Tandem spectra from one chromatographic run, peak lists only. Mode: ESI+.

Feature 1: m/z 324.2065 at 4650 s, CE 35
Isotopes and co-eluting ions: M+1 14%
mass/charge = 268.137, 212.084
Abundance = 100, 3

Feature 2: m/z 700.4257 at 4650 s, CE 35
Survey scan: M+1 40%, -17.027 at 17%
mass/charge = 684.221, 579.377, 473.360, 683.353, 270.016, 401.865, 525.541, 561.864, 295.043, 241.819
Abundance = 100, 23, 11, 11, 10, 6, 6, 4, 4, 4

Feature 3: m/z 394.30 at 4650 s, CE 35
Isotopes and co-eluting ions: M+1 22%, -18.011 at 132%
mass/charge = 377.282, 385.186, 323.363, 271.333, 363.082, 293.156, 211.219, 311.057, 342.661
Abundance = 100, 51, 42, 35, 30, 22, 14, 12, 8

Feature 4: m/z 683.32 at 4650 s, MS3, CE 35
mass/charge = 353.466, 251.224, 639.436, 337.709, 339.416, 665.156, 193.189, 269.288, 491.247, 255.360
Abundance = 100, 78, 67, 65, 51, 50, 46, 43, 41, 36

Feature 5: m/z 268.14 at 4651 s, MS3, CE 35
mass/charge = 212.112, 252.169, 166.153
Abundance = 100, 7, 2

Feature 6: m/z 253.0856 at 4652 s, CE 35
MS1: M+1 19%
mass/charge = 151.034, 235.149, 238.266, 194.944, 211.175, 129.076, 151.977, 166.945, 197.250, 134.998
Abundance = 100, 73, 23, 22, 16, 15, 11, 8, 7, 7

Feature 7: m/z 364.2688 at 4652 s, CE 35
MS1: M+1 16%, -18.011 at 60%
mass/charge = 346.098, 332.850, 175.135, 347.097, 320.658, 225.154, 305.257, 148.899, 211.132, 237.200
Abundance = 100, 48, 47, 45, 43, 40, 28, 27, 24, 24

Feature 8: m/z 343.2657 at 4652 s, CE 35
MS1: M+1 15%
mass/charge = 325.235, 307.370
Abundance = 100, 1

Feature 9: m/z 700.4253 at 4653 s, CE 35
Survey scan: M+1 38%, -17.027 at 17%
mass/charge = 684.308, 683.388, 353.374, 579.271, 312.803, 489.365, 508.244, 314.189, 357.116, 269.142
Abundance = 100, 45, 14, 14, 10, 8, 8, 7, 6, 6

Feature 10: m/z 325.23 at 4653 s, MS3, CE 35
mass/charge = 307.254, 247.216, 225.074, 129.083, 191.251, 182.805, 169.005, 156.881, 185.090, 151.131
Abundance = 100, 50, 17, 10, 9, 9, 8, 8, 8, 8

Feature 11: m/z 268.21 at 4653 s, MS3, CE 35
mass/charge = 212.054, 252.168, 183.964
Abundance = 100, 6, 2

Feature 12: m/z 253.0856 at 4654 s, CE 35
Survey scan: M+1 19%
mass/charge = 150.962, 235.165, 217.207, 129.019, 206.900, 199.032, 151.989, 161.082, 238.179, 232.187
Abundance = 100, 56, 27, 19, 15, 14, 14, 9, 8, 7

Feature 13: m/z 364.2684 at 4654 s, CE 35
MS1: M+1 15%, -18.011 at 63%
mass/charge = 346.197, 347.238, 135.114, 305.192, 200.940, 151.026, 315.300, 191.018, 161.088, 130.947
Abundance = 100, 78, 41, 27, 22, 17, 17, 15, 14, 13

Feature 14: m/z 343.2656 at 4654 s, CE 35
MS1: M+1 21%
mass/charge = 325.275
Abundance = 100

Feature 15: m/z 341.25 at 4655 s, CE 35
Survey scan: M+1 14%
mass/charge = 323.292, 247.182, 305.323, 143.034, 169.021, 210.998, 135.129, 120.941, 109.034, 173.136
Abundance = 100, 2, 2, 2, 2, 1, 1, 1, 1, 1

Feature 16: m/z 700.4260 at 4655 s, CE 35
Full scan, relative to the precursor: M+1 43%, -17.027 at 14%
mass/charge = 684.401, 683.252, 402.162, 596.264, 639.638, 577.342, 265.233, 369.414, 295.199, 234.991
Abundance = 100, 37, 8, 7, 6, 5, 4, 4, 4, 4

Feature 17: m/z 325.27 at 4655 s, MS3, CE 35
mass/charge = 307.301, 247.327, 197.037, 225.234, 169.044, 249.390, 108.951, 155.028, 157.255, 211.138
Abundance = 100, 46, 16, 12, 10, 10, 9, 9, 8, 7

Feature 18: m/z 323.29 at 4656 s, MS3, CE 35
mass/charge = 305.271, 169.087, 183.096, 196.916, 143.098, 245.469, 295.344, 281.189, 287.049, 209.337
Abundance = 100, 58, 47, 28, 22, 18, 15, 14, 14, 13

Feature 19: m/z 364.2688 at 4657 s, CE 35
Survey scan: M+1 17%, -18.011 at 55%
mass/charge = 305.048, 346.203, 347.098, 203.039, 133.076, 211.045, 283.307, 189.104, 137.058, 201.211
Abundance = 100, 92, 35, 21, 20, 16, 15, 14, 14, 13

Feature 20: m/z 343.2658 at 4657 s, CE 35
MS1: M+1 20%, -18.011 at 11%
mass/charge = 325.303, 307.183, 247.163
Abundance = 100, 3, 1

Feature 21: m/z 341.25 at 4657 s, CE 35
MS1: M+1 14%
mass/charge = 323.274, 247.250, 162.998, 147.020, 134.968, 120.942, 305.286, 241.014, 216.880, 151.092
Abundance = 100, 8, 3, 2, 2, 2, 1, 1, 1, 1

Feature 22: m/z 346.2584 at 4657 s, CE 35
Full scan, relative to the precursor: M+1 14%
mass/charge = 328.323, 275.205, 210.896, 256.202, 181.069, 255.241, 162.947, 241.289, 187.110, 269.313
Abundance = 100, 44, 29, 20, 16, 12, 12, 12, 11, 9

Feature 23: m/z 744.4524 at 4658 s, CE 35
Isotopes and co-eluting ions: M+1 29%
mass/charge = 727.192, 269.123, 706.257, 727.800, 265.016, 309.222, 356.975, 488.982, 574.019, 427.430
Abundance = 100, 13, 11, 9, 6, 6, 5, 5, 5, 4

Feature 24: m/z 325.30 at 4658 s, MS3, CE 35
mass/charge = 307.230, 247.268, 94.990, 135.045, 283.259, 185.154, 171.031, 243.136, 180.959, 109.000
Abundance = 100, 42, 12, 8, 8, 7, 6, 6, 6, 5

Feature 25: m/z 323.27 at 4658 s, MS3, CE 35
mass/charge = 305.445, 287.240, 247.216, 183.186, 120.985, 94.878, 239.298, 169.122, 267.439, 166.915
Abundance = 100, 56, 52, 52, 47, 46, 40, 37, 27, 25

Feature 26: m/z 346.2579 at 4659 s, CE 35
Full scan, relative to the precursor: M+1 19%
mass/charge = 329.077, 210.928, 315.200, 235.289, 293.298, 328.011, 183.204, 311.118, 162.870, 149.150
Abundance = 100, 47, 42, 35, 33, 33, 30, 27, 27, 19

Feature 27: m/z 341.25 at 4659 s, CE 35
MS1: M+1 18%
mass/charge = 323.245, 247.270, 305.282, 175.106, 146.893, 295.330, 259.192, 217.247, 188.936, 131.101
Abundance = 100, 8, 5, 4, 3, 2, 2, 2, 1, 1

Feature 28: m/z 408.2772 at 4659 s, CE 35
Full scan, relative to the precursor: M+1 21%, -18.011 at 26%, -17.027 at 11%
mass/charge = 391.267, 372.403, 341.272, 323.328, 156.935, 243.119, 183.181, 359.030, 355.230, 337.228
Abundance = 100, 81, 68, 68, 56, 54, 50, 39, 34, 32

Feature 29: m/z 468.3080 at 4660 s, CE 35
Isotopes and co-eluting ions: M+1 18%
mass/charge = 183.999, 450.448, 437.417, 432.994, 449.692, 419.170, 354.077, 446.224, 427.351, 332.341
Abundance = 100, 89, 3, 3, 3, 3, 2, 2, 2, 2

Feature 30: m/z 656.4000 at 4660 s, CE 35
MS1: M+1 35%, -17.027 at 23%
mass/charge = 639.252, 595.338, 309.261, 447.233, 265.172, 490.778, 387.420, 620.932, 288.917, 639.951
Abundance = 100, 14, 8, 7, 7, 5, 4, 4, 3, 3

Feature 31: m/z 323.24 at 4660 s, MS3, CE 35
mass/charge = 305.339, 169.135, 183.090, 287.361, 245.331, 157.193, 247.175, 135.259, 265.261, 295.380
Abundance = 100, 34, 33, 32, 29, 15, 15, 15, 12, 9

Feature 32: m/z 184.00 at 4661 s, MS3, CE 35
mass/charge = 86.128, 120.400, 124.713
Abundance = 100, 14, 10

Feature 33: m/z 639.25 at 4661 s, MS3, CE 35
mass/charge = 489.047, 551.142, 444.879, 369.145, 269.011, 311.190, 265.227, 396.574, 323.583, 193.316
Abundance = 100, 89, 78, 70, 69, 63, 53, 46, 46, 45

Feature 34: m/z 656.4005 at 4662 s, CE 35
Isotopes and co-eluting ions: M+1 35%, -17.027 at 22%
mass/charge = 639.304, 595.219, 269.015, 313.051, 551.152, 403.040, 296.902, 535.293, 251.087, 621.178
Abundance = 100, 4, 4, 3, 3, 3, 2, 2, 2, 2

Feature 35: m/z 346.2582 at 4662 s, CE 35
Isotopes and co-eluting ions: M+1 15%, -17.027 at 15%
mass/charge = 328.273, 293.300, 329.024, 274.977, 221.013, 311.278, 209.073, 257.149, 297.305, 141.042
Abundance = 100, 82, 81, 64, 36, 32, 29, 29, 27, 26

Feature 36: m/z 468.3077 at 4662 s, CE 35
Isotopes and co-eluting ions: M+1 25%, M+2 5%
mass/charge = 184.104, 450.571, 459.290, 211.222, 204.401, 225.520
Abundance = 100, 63, 16, 7, 7, 5

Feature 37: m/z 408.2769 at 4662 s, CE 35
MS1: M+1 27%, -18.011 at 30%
mass/charge = 391.090, 390.029, 255.237, 343.144, 341.366, 359.189, 372.710, 289.026, 227.163, 159.131
Abundance = 100, 82, 52, 51, 49, 48, 47, 45, 36, 29

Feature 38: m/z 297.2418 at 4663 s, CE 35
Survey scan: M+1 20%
mass/charge = 279.245, 239.184, 237.206, 255.319, 261.272, 196.871, 182.952, 209.123, 193.123, 241.117
Abundance = 100, 7, 6, 6, 4, 3, 3, 2, 2, 2

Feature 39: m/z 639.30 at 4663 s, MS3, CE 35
mass/charge = 535.337, 595.537, 295.201, 446.959, 445.146, 265.226, 507.478, 312.567, 269.258, 551.334
Abundance = 100, 90, 85, 83, 69, 63, 47, 46, 32, 29

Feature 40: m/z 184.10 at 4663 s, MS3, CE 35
mass/charge = 86.029, 125.091, 104.049, 166.216, 60.050
Abundance = 100, 16, 5, 4, 3

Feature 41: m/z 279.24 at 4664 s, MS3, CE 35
mass/charge = 261.289, 221.310, 109.023, 235.307, 237.090, 136.963, 168.894, 95.001, 122.773, 243.175
Abundance = 100, 34, 27, 22, 21, 19, 16, 15, 14, 13

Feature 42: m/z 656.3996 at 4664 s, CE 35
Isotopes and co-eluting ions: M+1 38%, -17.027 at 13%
mass/charge = 639.248, 445.539, 595.025, 269.200, 605.241, 402.787, 429.139, 533.431, 551.263, 313.162
Abundance = 100, 8, 6, 5, 4, 3, 3, 3, 3, 3

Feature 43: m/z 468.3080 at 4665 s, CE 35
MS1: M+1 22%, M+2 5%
mass/charge = 184.068, 450.420, 459.477, 259.165, 422.018, 413.968
Abundance = 100, 86, 6, 2, 2, 1

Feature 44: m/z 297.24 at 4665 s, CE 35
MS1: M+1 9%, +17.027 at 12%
mass/charge = 279.147, 239.218, 123.076, 139.144, 261.248, 181.089, 199.075, 182.961, 107.021, 227.148
Abundance = 100, 8, 3, 3, 3, 2, 2, 2, 2, 2

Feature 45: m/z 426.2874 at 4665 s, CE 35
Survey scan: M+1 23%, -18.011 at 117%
mass/charge = 408.269, 367.444, 386.021, 333.055, 173.143, 417.491, 285.238, 152.115, 135.164, 422.172
Abundance = 100, 52, 48, 37, 32, 29, 26, 25, 23, 21

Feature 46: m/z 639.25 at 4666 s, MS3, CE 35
mass/charge = 620.795, 535.277, 269.159, 447.172, 595.609, 506.993, 353.209, 551.069, 309.112, 604.125
Abundance = 100, 96, 92, 90, 86, 65, 63, 59, 53, 47

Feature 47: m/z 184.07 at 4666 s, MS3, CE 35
mass/charge = 85.914, 124.913, 59.954
Abundance = 100, 19, 4

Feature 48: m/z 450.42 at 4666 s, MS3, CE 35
mass/charge = 391.329, 255.402, 296.868, 211.029
Abundance = 100, 5, 3, 2

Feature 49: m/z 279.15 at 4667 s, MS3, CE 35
mass/charge = 261.161, 221.515, 141.214, 133.050, 243.199, 93.030, 203.224, 233.443, 225.164, 211.246
Abundance = 100, 24, 18, 17, 17, 16, 14, 14, 13, 11

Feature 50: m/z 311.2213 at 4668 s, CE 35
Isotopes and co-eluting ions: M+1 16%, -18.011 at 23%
mass/charge = 293.126, 275.293, 253.126, 197.116, 225.130, 210.999, 129.030, 212.864, 293.797, 140.982
Abundance = 100, 18, 11, 6, 5, 5, 3, 3, 3, 3

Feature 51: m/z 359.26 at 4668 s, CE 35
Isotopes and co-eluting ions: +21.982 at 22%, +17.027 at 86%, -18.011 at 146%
mass/charge = 341.364, 251.128, 247.236, 303.205, 269.207, 310.215, 253.187, 200.906, 273.068, 122.909
Abundance = 100, 15, 10, 5, 4, 3, 3, 2, 2, 1

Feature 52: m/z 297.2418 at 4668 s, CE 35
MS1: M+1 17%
mass/charge = 279.283, 253.072, 261.203, 288.134, 197.019, 174.975, 117.069, 141.128, 147.161, 208.960
Abundance = 100, 7, 7, 6, 4, 4, 4, 3, 3, 3

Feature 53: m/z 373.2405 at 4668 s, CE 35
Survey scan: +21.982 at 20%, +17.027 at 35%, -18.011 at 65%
mass/charge = 355.303, 354.408, 279.126, 337.197, 336.359, 281.166, 280.315, 356.074, 243.109, 327.376
Abundance = 100, 46, 19, 17, 5, 4, 4, 4, 4, 4

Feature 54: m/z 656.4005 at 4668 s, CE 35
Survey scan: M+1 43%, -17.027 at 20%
mass/charge = 640.374, 639.325, 314.044, 420.231, 381.306, 550.876, 225.964, 574.216, 622.133, 568.532
Abundance = 100, 34, 11, 10, 6, 5, 5, 4, 3, 3

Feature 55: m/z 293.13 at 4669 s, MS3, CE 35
mass/charge = 275.214, 251.132, 235.015, 229.253, 175.027, 193.003, 231.162, 165.111, 126.979, 223.134
Abundance = 100, 22, 18, 15, 9, 7, 7, 7, 6, 6

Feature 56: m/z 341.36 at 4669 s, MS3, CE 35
mass/charge = 323.299, 329.517, 251.255, 132.954, 299.148, 245.422, 159.021, 257.048, 247.454, 187.102
Abundance = 100, 38, 23, 16, 15, 13, 11, 10, 9, 9

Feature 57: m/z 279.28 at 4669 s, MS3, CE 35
mass/charge = 261.323, 243.243, 221.238, 237.309, 137.033, 163.259, 122.941, 209.166, 147.259, 169.107
Abundance = 100, 67, 44, 25, 18, 16, 15, 15, 12, 12

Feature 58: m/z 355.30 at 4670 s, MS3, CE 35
mass/charge = 337.367, 233.413, 298.734, 280.247, 325.364, 311.218, 177.220, 131.075, 262.244, 171.094
Abundance = 100, 24, 22, 21, 20, 19, 10, 9, 9, 9

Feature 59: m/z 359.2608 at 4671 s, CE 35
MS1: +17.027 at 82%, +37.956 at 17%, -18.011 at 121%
mass/charge = 341.302, 247.219, 265.205, 313.321, 323.270, 256.950, 270.115, 175.800, 215.108, 208.268
Abundance = 100, 13, 7, 3, 3, 3, 3, 2, 2, 2

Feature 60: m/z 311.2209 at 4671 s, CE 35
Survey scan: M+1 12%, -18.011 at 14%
mass/charge = 293.177, 253.195, 224.985, 275.124, 211.049, 226.968, 301.826, 233.038, 251.065, 209.059
Abundance = 100, 12, 8, 7, 6, 4, 3, 3, 3, 2

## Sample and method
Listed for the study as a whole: food metagenome, blank sample
Acquired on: LTQ-FT (Thermo Fisher Scientific)
Sample: food: Liquid milk; organism: food metagenome
Data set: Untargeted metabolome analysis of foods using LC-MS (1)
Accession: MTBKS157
